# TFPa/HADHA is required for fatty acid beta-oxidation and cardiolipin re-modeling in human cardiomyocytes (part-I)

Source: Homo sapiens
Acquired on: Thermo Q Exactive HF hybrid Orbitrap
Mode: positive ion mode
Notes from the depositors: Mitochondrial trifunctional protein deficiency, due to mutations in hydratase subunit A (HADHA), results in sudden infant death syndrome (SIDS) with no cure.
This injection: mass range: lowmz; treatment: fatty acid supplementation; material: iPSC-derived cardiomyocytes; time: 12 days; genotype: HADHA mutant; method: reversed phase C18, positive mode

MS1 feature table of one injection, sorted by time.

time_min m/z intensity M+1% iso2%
2.77 156.1131 8.7e5 - -
2.78 440.3158 3.3e5 27 -
2.78 226.1801 2.3e6 16 -
2.78 270.2426 1.5e6 20 -
2.78 473.4312 1.4e6 33 -
2.78 430.3638 1.1e6 18 -
2.78 250.1777 7.1e5 18 -
2.78 244.1907 5.7e5 18 -
2.78 227.2117 5.5e5 15 -
2.78 487.4466 4.7e5 29 -
2.78 208.1697 4.2e5 - -
2.78 209.1537 3.1e5 - -
2.78 211.1694 3.0e5 - -
2.78 193.1587 2.9e5 12 -
2.78 459.4155 2.1e5 - -
2.78 175.1481 1.9e5 - -
2.81 554.1758 1.2e6 43 30
2.81 371.1010 4.1e5 30 -
2.82 506.4203 5.3e5 31 -
2.85 367.2815 2.0e6 21 -
2.85 164.9299 1.9e5 - -
2.88 387.2792 2.8e5 26 -
2.88 225.2092 2.0e5 - -
2.89 296.2947 1.5e6 22 -
2.91 518.3686 1.3e6 35 -
2.91 523.3241 4.3e5 33 -
2.91 211.1934 2.6e5 - -
2.91 146.0633 2.0e5 - -
2.92 156.1131 7.7e5 - -
2.92 546.4005 3.8e5 35 -
2.92 588.4462 1.9e5 49 -
2.94 226.1801 1.6e6 15 -
2.94 473.4312 1.5e6 28 -
2.94 430.3638 1.2e6 29 -
2.94 270.2427 1.2e6 18 -
2.94 250.1776 8.7e5 15 -
2.94 487.4467 7.5e5 33 -
2.94 227.2117 4.2e5 - -
2.94 193.1587 3.3e5 9 -
2.94 459.4154 2.9e5 39 -
2.94 211.1694 2.9e5 - -
2.94 444.3794 2.4e5 - -
2.94 209.1537 2.3e5 - -
2.94 221.1749 2.1e5 - -
2.94 328.3210 1.9e5 - -
2.95 310.3104 3.5e5 19 -
2.95 135.0837 2.8e5 13 -
2.95 208.1696 2.6e5 - -
2.95 266.1724 2.1e5 - -
2.95 497.3023 5.3e5 31 -
2.95 429.2521 3.4e5 26 -
2.95 520.3781 2.8e5 - -
2.95 519.3570 2.7e5 - -
2.95 497.2398 2.2e5 - -
2.96 492.3470 1.6e6 33 -
2.96 711.5747 1.5e6 47 11
2.96 236.1675 1.0e6 10 -
2.96 327.2892 8.6e5 21 -
2.96 371.2402 3.4e5 13 -
2.96 351.3077 2.3e5 - -
2.96 773.5442 2.1e5 - -
2.96 552.4020 1.9e5 - -
2.96 425.2400 1.9e5 - -
2.96 214.0704 1.9e5 - -
2.97 435.2692 3.7e5 22 -
2.98 296.2946 7.0e5 16 -
2.98 383.2556 5.2e5 24 -
2.98 280.2635 2.6e5 - -
2.98 483.1994 2.1e5 - -
2.98 338.2326 2.0e5 - -
2.98 487.2109 1.9e5 - -
2.98 390.3575 1.8e5 - -
3.00 495.4519 1.8e6 32 6
3.00 456.4046 1.2e6 29 -
3.01 164.9205 2.0e5 - -
3.02 188.0547 3.6e5 - -
3.02 464.3160 2.8e5 42 -
3.02 317.1148 2.4e5 - -
3.03 211.1935 3.1e5 - -
3.03 579.2928 1.9e5 43 -
3.04 395.2766 4.4e5 17 -
3.04 225.2093 2.2e5 - -
3.04 466.4101 2.1e5 - -
3.04 339.2868 3.8e5 - -
3.05 323.1964 2.3e5 - -
3.05 130.1615 2.0e5 - -
3.06 482.4204 1.1e6 26 -
3.06 216.9227 2.5e5 - -
3.06 422.3837 2.1e5 19 -
3.08 141.0004 2.6e6 - -
3.08 214.1015 7.3e5 - -
3.08 431.3129 3.7e5 - -
3.08 344.3271 3.0e5 - -
3.08 306.2766 1.7e6 19 -
3.08 131.1623 1.2e6 - -
3.08 329.3525 2.5e5 - -
3.09 325.3211 3.5e5 - -
3.10 135.0837 3.9e5 - -
3.10 371.3993 2.1e5 - -
3.11 560.3996 3.2e5 - -
